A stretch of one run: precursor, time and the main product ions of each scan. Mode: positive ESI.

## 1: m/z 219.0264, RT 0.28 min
| m/z | rel. int. |
|---|---|
| 82.9479 | 5 |
| 87.9800 | 4 |
| 90.9758 | 3 |
| 104.1076 | 37 |
| 114.0999 | 3 |
| 115.0367 | 6 |
| 149.9913 | 26 |
| 151.9896 | 2 |
| 176.0437 | 3 |
| 177.0636 | 14 |
| 185.8430 | 5 |
| 203.0975 | 5 |
| 219.0253 | 100 |

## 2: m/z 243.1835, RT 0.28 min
| m/z | rel. int. |
|---|---|
| 104.1073 | 100 |
| 105.1110 | 6 |
| 106.9519 | 7 |
| 174.9409 | 4 |
| 179.0338 | 3 |
| 203.0514 | 15 |
| 243.1833 | 9 |

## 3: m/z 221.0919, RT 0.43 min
| m/z | rel. int. |
|---|---|
| 130.0653 | 38 |
| 132.0450 | 22 |
| 157.0762 | 12 |
| 158.0601 | 53 |
| 159.0623 | 4 |
| 175.0862 | 100 |
| 176.0890 | 10 |
| 186.0555 | 5 |
| 203.0811 | 6 |
| 204.0661 | 6 |
| 221.0907 | 74 |

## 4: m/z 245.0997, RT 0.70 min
| m/z | rel. int. |
|---|---|
| 86.0949 | 28 |
| 96.0827 | 13 |
| 98.9778 | 29 |
| 113.9958 | 13 |
| 116.0690 | 13 |
| 116.9898 | 18 |
| 126.1337 | 12 |
| 139.9999 | 16 |
| 169.0822 | 12 |
| 172.0105 | 13 |
| 176.1201 | 14 |
| 193.0160 | 13 |
| 196.1394 | 15 |
| 202.1392 | 12 |
| 205.0008 | 15 |
| 223.1246 | 12 |
| 235.1183 | 17 |
| 245.1004 | 100 |

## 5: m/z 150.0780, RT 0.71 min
| m/z | rel. int. |
|---|---|
| 81.0706 | 10 |
| 104.0554 | 7 |
| 112.0481 | 10 |
| 127.0367 | 14 |
| 128.0254 | 11 |
| 129.0209 | 9 |
| 132.9526 | 7 |
| 133.0554 | 11 |
| 137.0447 | 7 |
| 138.0313 | 12 |
| 144.0727 | 6 |
| 148.0328 | 9 |
| 150.0760 | 100 |

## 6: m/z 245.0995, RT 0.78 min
| m/z | rel. int. |
|---|---|
| 98.9753 | 26 |
| 101.0740 | 12 |
| 112.0315 | 10 |
| 115.0427 | 11 |
| 128.0500 | 10 |
| 138.0562 | 16 |
| 139.1264 | 11 |
| 149.0599 | 11 |
| 151.1445 | 10 |
| 157.0978 | 10 |
| 173.9818 | 18 |
| 183.0579 | 12 |
| 184.1322 | 12 |
| 196.9983 | 12 |
| 228.1326 | 14 |
| 229.0908 | 21 |
| 232.1182 | 12 |
| 245.1021 | 100 |

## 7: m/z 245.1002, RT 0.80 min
| m/z | rel. int. |
|---|---|
| 112.0512 | 14 |
| 114.0546 | 14 |
| 116.0699 | 24 |
| 140.0734 | 18 |
| 151.9723 | 14 |
| 156.9786 | 18 |
| 158.0152 | 18 |
| 166.0833 | 13 |
| 170.0812 | 15 |
| 195.0193 | 20 |
| 204.0203 | 14 |
| 205.0068 | 13 |
| 219.0250 | 14 |
| 226.1108 | 14 |
| 227.0994 | 19 |
| 227.1818 | 17 |
| 239.0252 | 16 |
| 245.0965 | 100 |

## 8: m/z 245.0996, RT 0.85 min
| m/z | rel. int. |
|---|---|
| 98.9763 | 10 |
| 101.0734 | 9 |
| 127.0842 | 10 |
| 129.0624 | 8 |
| 138.0560 | 11 |
| 166.0111 | 8 |
| 180.0157 | 8 |
| 184.0475 | 8 |
| 185.0866 | 9 |
| 189.2142 | 11 |
| 195.0220 | 12 |
| 204.1160 | 10 |
| 209.0820 | 8 |
| 218.0412 | 10 |
| 221.1130 | 9 |
| 229.1117 | 10 |
| 232.1325 | 8 |
| 245.0985 | 100 |

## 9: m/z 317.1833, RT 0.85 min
| m/z | rel. int. |
|---|---|
| 84.0815 | 26 |
| 99.0644 | 26 |
| 116.0673 | 21 |
| 130.0533 | 21 |
| 177.1149 | 26 |
| 183.1058 | 21 |
| 189.0552 | 25 |
| 204.0137 | 21 |
| 217.1175 | 100 |
| 219.0062 | 23 |
| 221.9891 | 33 |
| 226.0690 | 31 |
| 299.0835 | 27 |
| 299.1593 | 28 |
| 300.1526 | 23 |
| 315.1268 | 33 |
| 315.1634 | 50 |
| 317.1880 | 27 |

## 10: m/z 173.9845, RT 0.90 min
| m/z | rel. int. |
|---|---|
| 86.0996 | 10 |
| 90.9053 | 5 |
| 99.0937 | 5 |
| 111.9836 | 5 |
| 112.0870 | 7 |
| 115.0817 | 4 |
| 131.9497 | 5 |
| 132.9590 | 14 |
| 136.9312 | 4 |
| 142.0315 | 5 |
| 142.9542 | 6 |
| 150.9684 | 24 |
| 154.9751 | 7 |
| 155.0703 | 5 |
| 155.9743 | 60 |
| 156.0686 | 5 |
| 157.1057 | 8 |
| 173.9838 | 100 |

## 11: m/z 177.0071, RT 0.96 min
| m/z | rel. int. |
|---|---|
| 98.9763 | 40 |
| 115.0529 | 11 |
| 116.9886 | 15 |
| 118.9410 | 18 |
| 118.9761 | 13 |
| 126.9717 | 11 |
| 131.0026 | 25 |
| 132.0790 | 8 |
| 132.9594 | 9 |
| 134.9943 | 18 |
| 149.0099 | 16 |
| 158.9785 | 10 |
| 159.9470 | 8 |
| 159.9689 | 16 |
| 160.0494 | 9 |
| 160.0744 | 100 |
| 167.0213 | 19 |
| 177.0082 | 31 |

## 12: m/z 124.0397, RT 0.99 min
| m/z | rel. int. |
|---|---|
| 101.0085 | 6 |
| 124.0405 | 100 |

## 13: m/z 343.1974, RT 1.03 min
| m/z | rel. int. |
|---|---|
| 140.0999 | 13 |
| 147.0735 | 37 |
| 167.0772 | 25 |
| 181.0999 | 19 |
| 244.1277 | 42 |
| 255.0887 | 13 |
| 283.2605 | 17 |
| 308.1791 | 14 |
| 325.1812 | 14 |
| 326.1419 | 14 |
| 326.1688 | 64 |
| 331.2110 | 34 |
| 332.9934 | 13 |
| 333.0968 | 16 |
| 335.7003 | 16 |
| 341.1491 | 17 |
| 341.2283 | 15 |
| 343.2010 | 100 |

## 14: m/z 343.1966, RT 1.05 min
| m/z | rel. int. |
|---|---|
| 98.0592 | 11 |
| 110.0620 | 8 |
| 141.1037 | 11 |
| 143.0284 | 12 |
| 147.0790 | 22 |
| 169.1316 | 10 |
| 211.0409 | 11 |
| 211.1392 | 14 |
| 244.1313 | 79 |
| 245.1136 | 24 |
| 284.0913 | 9 |
| 310.1402 | 9 |
| 326.1670 | 33 |
| 327.1531 | 13 |
| 335.6723 | 9 |
| 341.0796 | 11 |
| 341.1650 | 11 |
| 343.1985 | 100 |

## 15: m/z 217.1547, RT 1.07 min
| m/z | rel. int. |
|---|---|
| 84.0824 | 6 |
| 98.9755 | 10 |
| 116.9544 | 6 |
| 118.0878 | 12 |
| 129.1012 | 6 |
| 132.9619 | 20 |
| 145.0131 | 6 |
| 150.9687 | 19 |
| 155.9735 | 47 |
| 158.9932 | 6 |
| 173.9877 | 15 |
| 174.9853 | 15 |
| 192.9795 | 18 |
| 197.0100 | 6 |
| 199.1421 | 10 |
| 201.1259 | 10 |
| 210.9946 | 7 |
| 217.1567 | 100 |

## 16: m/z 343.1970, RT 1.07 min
| m/z | rel. int. |
|---|---|
| 84.0584 | 13 |
| 97.1065 | 13 |
| 149.1337 | 15 |
| 179.0824 | 16 |
| 197.1280 | 17 |
| 198.1349 | 16 |
| 199.1172 | 13 |
| 202.0961 | 14 |
| 205.1216 | 14 |
| 214.1538 | 13 |
| 216.1093 | 17 |
| 223.1056 | 17 |
| 244.1306 | 55 |
| 245.1157 | 26 |
| 326.1555 | 19 |
| 331.2112 | 13 |
| 341.1360 | 14 |
| 343.1992 | 100 |

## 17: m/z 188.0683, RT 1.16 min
| m/z | rel. int. |
|---|---|
| 86.1018 | 8 |
| 138.0350 | 9 |
| 140.0032 | 6 |
| 143.9852 | 6 |
| 144.9890 | 5 |
| 158.1036 | 19 |
| 159.0061 | 7 |
| 161.9995 | 8 |
| 163.9618 | 7 |
| 168.9463 | 5 |
| 171.0580 | 8 |
| 173.0390 | 6 |
| 181.9722 | 8 |
| 188.0680 | 100 |

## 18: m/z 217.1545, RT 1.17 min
| m/z | rel. int. |
|---|---|
| 86.0955 | 4 |
| 98.9735 | 8 |
| 117.0741 | 5 |
| 118.0877 | 9 |
| 132.0991 | 9 |
| 132.9595 | 3 |
| 149.9867 | 3 |
| 150.9681 | 8 |
| 155.9753 | 19 |
| 171.1482 | 10 |
| 173.1299 | 4 |
| 173.9656 | 4 |
| 173.9836 | 14 |
| 177.0098 | 3 |
| 192.9743 | 5 |
| 199.1165 | 7 |
| 201.1383 | 3 |
| 217.1531 | 100 |

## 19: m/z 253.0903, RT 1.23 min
| m/z | rel. int. |
|---|---|
| 86.0974 | 3 |
| 99.0430 | 3 |
| 110.0357 | 3 |
| 117.0542 | 11 |
| 118.0641 | 9 |
| 121.0319 | 3 |
| 123.0545 | 3 |
| 136.0616 | 55 |
| 137.0470 | 100 |
| 138.0453 | 13 |
| 149.0650 | 4 |
| 161.0711 | 6 |
| 166.9782 | 3 |
| 167.1219 | 3 |
| 182.0808 | 3 |
| 195.1104 | 6 |
| 228.9520 | 4 |
| 231.0643 | 4 |

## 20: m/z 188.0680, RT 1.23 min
| m/z | rel. int. |
|---|---|
| 86.0960 | 6 |
| 97.9672 | 6 |
| 98.9747 | 9 |
| 120.9845 | 10 |
| 127.0414 | 8 |
| 130.0836 | 7 |
| 131.9728 | 9 |
| 136.0874 | 6 |
| 142.0824 | 7 |
| 145.9821 | 6 |
| 153.0634 | 6 |
| 159.0123 | 11 |
| 159.9677 | 8 |
| 161.0114 | 14 |
| 170.9966 | 3 |
| 171.1053 | 6 |
| 179.0180 | 9 |
| 188.0686 | 100 |

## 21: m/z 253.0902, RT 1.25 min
| m/z | rel. int. |
|---|---|
| 97.0826 | 3 |
| 99.0455 | 4 |
| 112.0272 | 3 |
| 116.0656 | 4 |
| 118.0304 | 2 |
| 118.0608 | 6 |
| 120.0792 | 2 |
| 130.0847 | 2 |
| 136.0632 | 11 |
| 137.0458 | 100 |
| 138.0490 | 13 |
| 139.0443 | 3 |
| 149.0746 | 3 |
| 156.0254 | 2 |
| 161.0720 | 3 |
| 214.0042 | 2 |
| 226.0768 | 3 |
| 228.9405 | 3 |

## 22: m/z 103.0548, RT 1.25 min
| m/z | rel. int. |
|---|---|
| 102.0480 | 21 |
| 102.0915 | 6 |
| 103.0548 | 100 |

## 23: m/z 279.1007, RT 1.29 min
| m/z | rel. int. |
|---|---|
| 84.0380 | 13 |
| 104.0523 | 31 |
| 133.0296 | 45 |
| 134.0202 | 14 |
| 134.9954 | 12 |
| 150.0613 | 100 |
| 150.9766 | 16 |
| 158.9989 | 15 |
| 168.0618 | 16 |
| 176.0923 | 16 |
| 195.0178 | 12 |
| 216.0680 | 29 |
| 217.0352 | 12 |
| 217.2005 | 15 |
| 220.0936 | 14 |
| 260.0639 | 13 |
| 277.0880 | 15 |
| 279.1035 | 80 |

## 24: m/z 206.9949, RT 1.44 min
| m/z | rel. int. |
|---|---|
| 81.0439 | 10 |
| 98.9800 | 10 |
| 123.9688 | 11 |
| 138.0588 | 9 |
| 145.0508 | 13 |
| 146.0120 | 10 |
| 150.9673 | 10 |
| 158.1044 | 9 |
| 158.9632 | 8 |
| 160.0729 | 12 |
| 165.1032 | 9 |
| 165.9700 | 10 |
| 165.9863 | 15 |
| 171.0629 | 18 |
| 183.0263 | 14 |
| 189.0755 | 13 |
| 190.1073 | 9 |
| 206.9963 | 100 |

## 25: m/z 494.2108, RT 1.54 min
| m/z | rel. int. |
|---|---|
| 153.0407 | 2 |
| 188.0762 | 3 |
| 199.1064 | 13 |
| 231.0546 | 2 |
| 231.0814 | 7 |
| 245.0986 | 6 |
| 250.1213 | 3 |
| 268.1264 | 2 |
| 270.1810 | 3 |
| 272.1063 | 2 |
| 336.1489 | 5 |
| 353.1519 | 2 |
| 422.1841 | 2 |
| 466.2173 | 3 |
| 475.2057 | 3 |
| 476.2038 | 3 |
| 492.2347 | 6 |
| 494.2113 | 100 |

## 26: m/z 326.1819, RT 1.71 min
| m/z | rel. int. |
|---|---|
| 116.0733 | 10 |
| 120.0823 | 19 |
| 124.0752 | 16 |
| 129.1020 | 16 |
| 135.9699 | 12 |
| 136.0605 | 9 |
| 141.0673 | 10 |
| 156.0788 | 18 |
| 168.0596 | 14 |
| 215.1392 | 9 |
| 227.1393 | 12 |
| 280.1570 | 12 |
| 291.1530 | 13 |
| 316.6628 | 14 |
| 324.1144 | 9 |
| 324.1876 | 11 |
| 324.6502 | 19 |
| 326.1837 | 100 |

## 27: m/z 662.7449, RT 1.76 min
| m/z | rel. int. |
|---|---|
| 126.0561 | 36 |
| 128.0695 | 11 |
| 144.0648 | 25 |
| 186.0752 | 56 |
| 204.0853 | 98 |
| 205.0930 | 22 |
| 208.0618 | 11 |
| 222.0973 | 12 |
| 226.0757 | 12 |
| 273.1115 | 24 |
| 291.1185 | 100 |
| 292.1202 | 16 |
| 436.1797 | 23 |
| 471.1799 | 15 |
| 572.7182 | 14 |
| 581.7165 | 30 |
| 582.2045 | 15 |
| 662.7427 | 34 |

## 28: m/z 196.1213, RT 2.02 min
| m/z | rel. int. |
|---|---|
| 84.0819 | 12 |
| 120.0806 | 100 |
| 121.0816 | 23 |
| 129.1012 | 5 |
| 130.0826 | 8 |
| 131.0504 | 7 |
| 132.9594 | 9 |
| 135.0802 | 5 |
| 147.1135 | 29 |
| 150.9669 | 5 |
| 155.9548 | 7 |
| 155.9742 | 31 |
| 171.9891 | 6 |
| 173.9835 | 30 |
| 174.9883 | 5 |
| 186.0614 | 7 |
| 193.0932 | 5 |
| 196.1194 | 75 |

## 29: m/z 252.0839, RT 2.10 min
| m/z | rel. int. |
|---|---|
| 84.0838 | 18 |
| 86.0974 | 25 |
| 116.0699 | 18 |
| 123.0582 | 33 |
| 125.0606 | 16 |
| 128.0787 | 15 |
| 151.0768 | 14 |
| 163.0753 | 19 |
| 183.1185 | 18 |
| 184.0733 | 17 |
| 191.1238 | 19 |
| 199.0938 | 31 |
| 217.1145 | 20 |
| 223.0576 | 16 |
| 235.1424 | 14 |
| 242.0696 | 15 |
| 250.1773 | 15 |
| 252.0804 | 100 |

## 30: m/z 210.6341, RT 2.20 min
| m/z | rel. int. |
|---|---|
| 86.0621 | 7 |
| 125.9821 | 8 |
| 130.0991 | 14 |
| 139.0735 | 6 |
| 148.1013 | 10 |
| 150.9788 | 7 |
| 152.1169 | 7 |
| 156.1165 | 91 |
| 157.1226 | 21 |
| 165.1312 | 94 |
| 170.0509 | 9 |
| 174.0997 | 7 |
| 187.8030 | 9 |
| 188.1059 | 19 |
| 188.1322 | 100 |
| 192.7877 | 7 |
| 201.1086 | 10 |
| 208.1422 | 8 |

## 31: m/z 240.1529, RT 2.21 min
| m/z | rel. int. |
|---|---|
| 85.0848 | 12 |
| 86.0977 | 9 |
| 98.0608 | 16 |
| 110.0721 | 14 |
| 116.0695 | 18 |
| 126.0523 | 12 |
| 140.0029 | 9 |
| 156.0716 | 10 |
| 177.0036 | 10 |
| 178.1300 | 10 |
| 197.0582 | 8 |
| 197.1269 | 12 |
| 205.1259 | 8 |
| 207.1554 | 8 |
| 209.1683 | 11 |
| 222.0845 | 9 |
| 235.1120 | 8 |
| 240.1541 | 100 |

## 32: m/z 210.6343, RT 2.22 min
| m/z | rel. int. |
|---|---|
| 121.1060 | 9 |
| 128.0841 | 7 |
| 129.0921 | 7 |
| 136.0772 | 8 |
| 147.1181 | 13 |
| 147.9969 | 11 |
| 153.0371 | 9 |
| 156.1146 | 20 |
| 157.1226 | 28 |
| 165.0690 | 8 |
| 165.1302 | 48 |
| 184.1205 | 7 |
| 185.1367 | 8 |
| 188.1331 | 100 |
| 193.0842 | 8 |
| 195.1250 | 8 |
| 203.1327 | 10 |
| 209.0891 | 8 |

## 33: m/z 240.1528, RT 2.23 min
| m/z | rel. int. |
|---|---|
| 81.0598 | 14 |
| 86.1018 | 30 |
| 110.0714 | 19 |
| 114.0910 | 21 |
| 116.0697 | 40 |
| 121.0634 | 16 |
| 126.0541 | 17 |
| 133.0269 | 14 |
| 140.0581 | 13 |
| 149.1268 | 14 |
| 166.0669 | 23 |
| 177.0097 | 19 |
| 179.0747 | 17 |
| 205.0777 | 19 |
| 209.1693 | 33 |
| 223.0932 | 14 |
| 233.1194 | 16 |
| 240.1511 | 100 |

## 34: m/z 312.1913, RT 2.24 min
| m/z | rel. int. |
|---|---|
| 83.0879 | 5 |
| 84.0852 | 5 |
| 110.0733 | 6 |
| 116.0707 | 24 |
| 182.0695 | 5 |
| 182.0877 | 5 |
| 199.1420 | 19 |
| 215.1346 | 10 |
| 221.1638 | 18 |
| 222.1734 | 7 |
| 238.1704 | 8 |
| 248.1794 | 5 |
| 251.1757 | 8 |
| 266.1888 | 33 |
| 295.1103 | 8 |
| 295.1480 | 6 |
| 310.1805 | 5 |
| 312.1917 | 100 |

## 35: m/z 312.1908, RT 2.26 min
| m/z | rel. int. |
|---|---|
| 84.0834 | 12 |
| 116.0713 | 23 |
| 121.1013 | 10 |
| 169.1357 | 12 |
| 199.1416 | 20 |
| 213.1246 | 17 |
| 217.1408 | 9 |
| 221.1391 | 10 |
| 221.1649 | 16 |
| 232.1795 | 10 |
| 248.1295 | 8 |
| 252.1134 | 9 |
| 253.1432 | 13 |
| 265.2515 | 16 |
| 266.1850 | 25 |
| 267.1458 | 11 |
| 267.2034 | 9 |
| 312.1903 | 100 |

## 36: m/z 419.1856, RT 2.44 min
| m/z | rel. int. |
|---|---|
| 116.0704 | 3 |
| 192.1378 | 3 |
| 210.1487 | 3 |
| 258.1854 | 9 |
| 274.1553 | 4 |
| 275.2151 | 9 |
| 276.1956 | 25 |
| 277.1992 | 4 |
| 302.1535 | 4 |
| 303.2102 | 2 |
| 321.2169 | 18 |
| 322.2196 | 4 |
| 337.1547 | 4 |
| 339.2267 | 100 |
| 340.2304 | 17 |
| 383.1637 | 3 |
| 417.2153 | 4 |
| 419.1891 | 8 |

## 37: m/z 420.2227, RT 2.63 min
| m/z | rel. int. |
|---|---|
| 86.0976 | 16 |
| 116.0716 | 26 |
| 129.1008 | 22 |
| 136.0767 | 13 |
| 147.1147 | 11 |
| 164.0805 | 51 |
| 168.0639 | 10 |
| 192.0761 | 33 |
| 207.1096 | 9 |
| 213.1165 | 11 |
| 217.1336 | 13 |
| 227.1388 | 14 |
| 261.1366 | 15 |
| 277.1583 | 20 |
| 305.1612 | 56 |
| 402.1981 | 12 |
| 418.2259 | 16 |
| 420.2256 | 100 |

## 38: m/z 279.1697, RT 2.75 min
| m/z | rel. int. |
|---|---|
| 86.0975 | 69 |
| 88.0432 | 8 |
| 115.0745 | 9 |
| 120.0819 | 100 |
| 121.0833 | 10 |
| 150.0271 | 8 |
| 162.0676 | 8 |
| 163.0341 | 9 |
| 188.1169 | 11 |
| 222.1323 | 10 |
| 241.1148 | 10 |
| 243.1035 | 9 |
| 244.1626 | 8 |
| 248.1359 | 8 |
| 260.1166 | 11 |
| 270.1154 | 7 |
| 273.9793 | 9 |
| 279.1666 | 75 |

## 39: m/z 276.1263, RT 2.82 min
| m/z | rel. int. |
|---|---|
| 97.1019 | 5 |
| 116.0731 | 8 |
| 117.0435 | 7 |
| 120.0803 | 8 |
| 121.0652 | 9 |
| 136.1145 | 5 |
| 172.1411 | 7 |
| 177.0190 | 5 |
| 181.0670 | 7 |
| 186.1015 | 6 |
| 193.1092 | 7 |
| 212.1107 | 12 |
| 256.7797 | 6 |
| 257.1213 | 5 |
| 258.1135 | 11 |
| 259.1122 | 11 |
| 259.9740 | 6 |
| 276.1255 | 100 |

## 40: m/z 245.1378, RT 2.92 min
| m/z | rel. int. |
|---|---|
| 86.0981 | 13 |
| 97.0663 | 13 |
| 125.0820 | 16 |
| 129.1032 | 14 |
| 131.1313 | 13 |
| 139.1132 | 34 |
| 153.0641 | 18 |
| 163.1117 | 20 |
| 169.1354 | 13 |
| 181.1155 | 13 |
| 190.0769 | 11 |
| 190.1195 | 16 |
| 200.1066 | 22 |
| 209.1128 | 19 |
| 227.1325 | 30 |
| 228.1576 | 11 |
| 232.0315 | 12 |
| 245.1359 | 100 |

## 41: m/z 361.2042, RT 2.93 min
| m/z | rel. int. |
|---|---|
| 84.0828 | 5 |
| 92.0612 | 4 |
| 116.0733 | 6 |
| 120.0800 | 13 |
| 136.0749 | 7 |
| 215.1447 | 5 |
| 217.1032 | 4 |
| 217.1340 | 7 |
| 245.1271 | 5 |
| 247.1438 | 8 |
| 261.1439 | 5 |
| 261.1686 | 4 |
| 263.1630 | 8 |
| 325.2004 | 5 |
| 344.1547 | 5 |
| 359.2197 | 5 |
| 359.2498 | 4 |
| 361.2052 | 100 |

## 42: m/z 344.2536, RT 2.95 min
| m/z | rel. int. |
|---|---|
| 86.0975 | 100 |
| 116.0721 | 36 |
| 129.1007 | 19 |
| 185.1370 | 21 |
| 185.1631 | 86 |
| 186.1656 | 25 |
| 213.1597 | 88 |
| 214.1666 | 20 |
| 227.1793 | 51 |
| 235.1274 | 21 |
| 245.1881 | 33 |
| 267.2126 | 30 |
| 324.2141 | 19 |
| 325.2021 | 26 |
| 326.1916 | 22 |
| 342.1816 | 27 |
| 342.2404 | 42 |
| 344.2507 | 77 |

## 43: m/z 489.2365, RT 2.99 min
| m/z | rel. int. |
|---|---|
| 86.0986 | 31 |
| 116.0688 | 33 |
| 118.0873 | 34 |
| 136.0742 | 33 |
| 181.0973 | 61 |
| 199.1078 | 66 |
| 209.0917 | 74 |
| 213.1226 | 34 |
| 229.1031 | 24 |
| 263.1416 | 74 |
| 264.1502 | 30 |
| 291.1944 | 34 |
| 340.1326 | 56 |
| 425.2165 | 60 |
| 471.2313 | 100 |
| 486.2522 | 26 |
| 487.2346 | 26 |
| 489.2294 | 92 |

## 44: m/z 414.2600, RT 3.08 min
| m/z | rel. int. |
|---|---|
| 86.0991 | 5 |
| 112.0848 | 6 |
| 116.0680 | 6 |
| 121.1060 | 4 |
| 133.1001 | 5 |
| 156.0766 | 8 |
| 213.1226 | 8 |
| 229.1541 | 4 |
| 273.0982 | 4 |
| 332.1382 | 5 |
| 347.1577 | 4 |
| 367.0728 | 11 |
| 368.2585 | 14 |
| 394.1927 | 5 |
| 412.1882 | 5 |
| 412.2448 | 38 |
| 412.7243 | 6 |
| 414.2593 | 100 |

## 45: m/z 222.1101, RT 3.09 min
| m/z | rel. int. |
|---|---|
| 87.0995 | 9 |
| 95.0885 | 11 |
| 98.9761 | 9 |
| 112.0400 | 7 |
| 138.1156 | 9 |
| 155.0393 | 9 |
| 158.0561 | 8 |
| 161.0184 | 8 |
| 163.1110 | 10 |
| 167.0126 | 6 |
| 176.0572 | 8 |
| 183.0808 | 6 |
| 188.1294 | 7 |
| 192.0923 | 8 |
| 201.1000 | 7 |
| 210.0645 | 7 |
| 210.1041 | 6 |
| 222.1078 | 100 |

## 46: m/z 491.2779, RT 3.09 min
| m/z | rel. int. |
|---|---|
| 86.0969 | 2 |
| 116.0348 | 2 |
| 116.0711 | 3 |
| 120.0812 | 2 |
| 130.0472 | 3 |
| 145.0611 | 80 |
| 146.0630 | 3 |
| 166.0865 | 2 |
| 213.1247 | 4 |
| 215.1361 | 2 |
| 263.1394 | 16 |
| 264.1438 | 3 |
| 293.2109 | 3 |
| 311.2026 | 2 |
| 409.2086 | 2 |
| 488.2561 | 2 |
| 489.2169 | 3 |
| 491.2790 | 100 |

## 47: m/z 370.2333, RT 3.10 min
| m/z | rel. int. |
|---|---|
| 110.0717 | 16 |
| 116.0718 | 47 |
| 120.0805 | 18 |
| 128.1066 | 14 |
| 140.0723 | 18 |
| 166.0860 | 24 |
| 198.1124 | 100 |
| 199.1151 | 17 |
| 208.0583 | 33 |
| 215.1392 | 98 |
| 225.1586 | 15 |
| 253.1552 | 34 |
| 291.1642 | 25 |
| 309.1560 | 19 |
| 351.2193 | 23 |
| 352.2097 | 18 |
| 368.2142 | 14 |
| 370.2308 | 60 |

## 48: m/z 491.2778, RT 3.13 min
| m/z | rel. int. |
|---|---|
| 116.0363 | 3 |
| 116.0706 | 4 |
| 145.0611 | 100 |
| 146.0652 | 5 |
| 213.1240 | 4 |
| 219.1162 | 2 |
| 234.0305 | 2 |
| 263.1389 | 12 |
| 264.1410 | 5 |
| 291.2008 | 2 |
| 414.2658 | 2 |
| 489.2661 | 2 |
| 491.2775 | 99 |

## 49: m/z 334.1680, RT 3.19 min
| m/z | rel. int. |
|---|---|
| 121.1075 | 5 |
| 135.0790 | 4 |
| 135.1143 | 4 |
| 170.1015 | 4 |
| 193.1179 | 4 |
| 195.1336 | 6 |
| 242.1291 | 5 |
| 245.1495 | 4 |
| 268.1119 | 9 |
| 269.1101 | 6 |
| 279.1559 | 5 |
| 288.1625 | 7 |
| 299.1871 | 5 |
| 311.8101 | 4 |
| 315.0512 | 4 |
| 316.1562 | 4 |
| 332.1194 | 11 |
| 334.1676 | 100 |

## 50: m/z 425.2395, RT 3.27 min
| m/z | rel. int. |
|---|---|
| 116.0693 | 23 |
| 132.1041 | 9 |
| 168.1396 | 38 |
| 196.0597 | 18 |
| 196.1334 | 100 |
| 289.1786 | 15 |
| 291.1978 | 15 |
| 309.2016 | 12 |
| 310.1758 | 83 |
| 325.1922 | 16 |
| 383.1779 | 10 |
| 407.2070 | 10 |
| 408.2098 | 18 |
| 409.2157 | 21 |
| 422.7764 | 10 |
| 423.1648 | 12 |
| 423.2122 | 22 |
| 425.2362 | 52 |

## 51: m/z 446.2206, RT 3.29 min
| m/z | rel. int. |
|---|---|
| 86.0998 | 17 |
| 129.0690 | 10 |
| 130.0506 | 19 |
| 145.1024 | 10 |
| 146.0279 | 10 |
| 179.0872 | 10 |
| 186.0607 | 20 |
| 213.1251 | 11 |
| 213.1597 | 12 |
| 265.1832 | 9 |
| 304.2254 | 10 |
| 347.1832 | 10 |
| 367.2123 | 12 |
| 367.2608 | 22 |
| 428.2091 | 17 |
| 429.2150 | 9 |
| 444.2198 | 15 |
| 446.2197 | 100 |

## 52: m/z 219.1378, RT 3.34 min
| m/z | rel. int. |
|---|---|
| 86.0971 | 6 |
| 118.0632 | 7 |
| 135.0123 | 8 |
| 135.0783 | 6 |
| 137.0559 | 9 |
| 144.1119 | 9 |
| 150.0670 | 9 |
| 152.9084 | 8 |
| 158.0768 | 6 |
| 167.0294 | 7 |
| 177.0941 | 12 |
| 183.0655 | 6 |
| 183.0928 | 6 |
| 190.1304 | 6 |
| 194.0600 | 6 |
| 203.1136 | 12 |
| 217.0968 | 10 |
| 219.1390 | 100 |

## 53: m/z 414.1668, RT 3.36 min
| m/z | rel. int. |
|---|---|
| 86.0984 | 31 |
| 124.0756 | 29 |
| 130.0670 | 32 |
| 152.0695 | 80 |
| 172.0806 | 24 |
| 217.1229 | 20 |
| 225.1040 | 20 |
| 227.1184 | 39 |
| 243.1148 | 29 |
| 269.1039 | 20 |
| 271.1070 | 29 |
| 273.1234 | 93 |
| 274.1251 | 31 |
| 299.1389 | 32 |
| 368.1573 | 100 |
| 377.2367 | 27 |
| 412.1899 | 40 |
| 412.2397 | 24 |

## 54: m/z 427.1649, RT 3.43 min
| m/z | rel. int. |
|---|---|
| 116.0711 | 73 |
| 121.1038 | 8 |
| 144.0883 | 9 |
| 218.0916 | 41 |
| 266.0960 | 100 |
| 267.0994 | 9 |
| 284.1048 | 21 |
| 309.1998 | 12 |
| 312.0990 | 28 |
| 353.2539 | 21 |
| 371.2627 | 15 |
| 389.2658 | 21 |
| 408.1970 | 11 |
| 424.1807 | 13 |
| 425.1891 | 43 |
| 425.2594 | 9 |
| 425.3022 | 10 |
| 427.1693 | 34 |

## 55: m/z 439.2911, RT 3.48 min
| m/z | rel. int. |
|---|---|
| 86.0983 | 16 |
| 116.0707 | 23 |
| 126.0572 | 9 |
| 163.1141 | 9 |
| 183.1484 | 10 |
| 194.1188 | 10 |
| 211.1428 | 51 |
| 212.1455 | 11 |
| 215.1382 | 30 |
| 228.1185 | 9 |
| 229.1525 | 34 |
| 324.2285 | 39 |
| 326.2099 | 21 |
| 327.1870 | 21 |
| 420.2356 | 10 |
| 437.2291 | 14 |
| 437.2953 | 9 |
| 439.2882 | 100 |

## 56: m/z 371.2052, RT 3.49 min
| m/z | rel. int. |
|---|---|
| 86.0991 | 13 |
| 116.0732 | 11 |
| 131.0864 | 7 |
| 132.1017 | 7 |
| 163.1139 | 8 |
| 181.0827 | 7 |
| 197.1301 | 7 |
| 199.1091 | 8 |
| 205.1207 | 9 |
| 229.1362 | 7 |
| 315.1834 | 11 |
| 333.2086 | 11 |
| 337.1633 | 8 |
| 353.1885 | 10 |
| 369.1564 | 7 |
| 369.1915 | 9 |
| 369.2254 | 16 |
| 371.2029 | 100 |

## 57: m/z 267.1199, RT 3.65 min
| m/z | rel. int. |
|---|---|
| 85.0287 | 8 |
| 123.1178 | 6 |
| 125.1370 | 5 |
| 131.0900 | 5 |
| 135.0829 | 5 |
| 138.1279 | 6 |
| 143.0827 | 5 |
| 146.0330 | 5 |
| 180.0977 | 6 |
| 183.1202 | 6 |
| 200.1066 | 5 |
| 215.0909 | 7 |
| 232.0956 | 6 |
| 249.1897 | 8 |
| 251.1322 | 10 |
| 255.1012 | 5 |
| 265.1884 | 5 |
| 267.1175 | 100 |

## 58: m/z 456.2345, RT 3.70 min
| m/z | rel. int. |
|---|---|
| 116.0706 | 100 |
| 117.0752 | 16 |
| 152.0726 | 6 |
| 154.1223 | 6 |
| 182.1151 | 6 |
| 196.0957 | 7 |
| 197.1184 | 6 |
| 213.1241 | 8 |
| 214.1076 | 8 |
| 216.1440 | 6 |
| 262.1453 | 6 |
| 341.1705 | 31 |
| 342.1769 | 8 |
| 345.1829 | 9 |
| 416.0875 | 6 |
| 453.2118 | 10 |
| 454.2050 | 11 |
| 456.2313 | 11 |

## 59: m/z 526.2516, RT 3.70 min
| m/z | rel. int. |
|---|---|
| 104.0534 | 5 |
| 133.0318 | 15 |
| 150.0585 | 100 |
| 151.0611 | 7 |
| 152.0512 | 5 |
| 169.1335 | 2 |
| 196.1324 | 7 |
| 217.1351 | 5 |
| 229.1519 | 3 |
| 245.1290 | 3 |
| 279.2308 | 11 |
| 360.1966 | 2 |
| 387.2381 | 3 |
| 415.2348 | 3 |
| 428.2834 | 3 |
| 523.2460 | 2 |
| 524.2848 | 3 |
| 526.2440 | 3 |

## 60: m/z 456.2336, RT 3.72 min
| m/z | rel. int. |
|---|---|
| 116.0712 | 100 |
| 117.0756 | 6 |
| 129.1044 | 4 |
| 133.0323 | 5 |
| 168.1370 | 6 |
| 177.1132 | 6 |
| 201.1227 | 4 |
| 214.1057 | 11 |
| 216.1411 | 5 |
| 262.1472 | 7 |
| 286.1407 | 6 |
| 313.1725 | 8 |
| 341.1721 | 30 |
| 342.1674 | 4 |
| 358.2078 | 4 |
| 453.2160 | 9 |
| 454.2115 | 9 |
| 454.2473 | 5 |

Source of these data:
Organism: Mus musculus
Mass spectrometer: maXis
Preparation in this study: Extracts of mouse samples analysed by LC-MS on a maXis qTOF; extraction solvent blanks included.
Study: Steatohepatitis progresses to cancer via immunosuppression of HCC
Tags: HCC, NAFLD, NASH
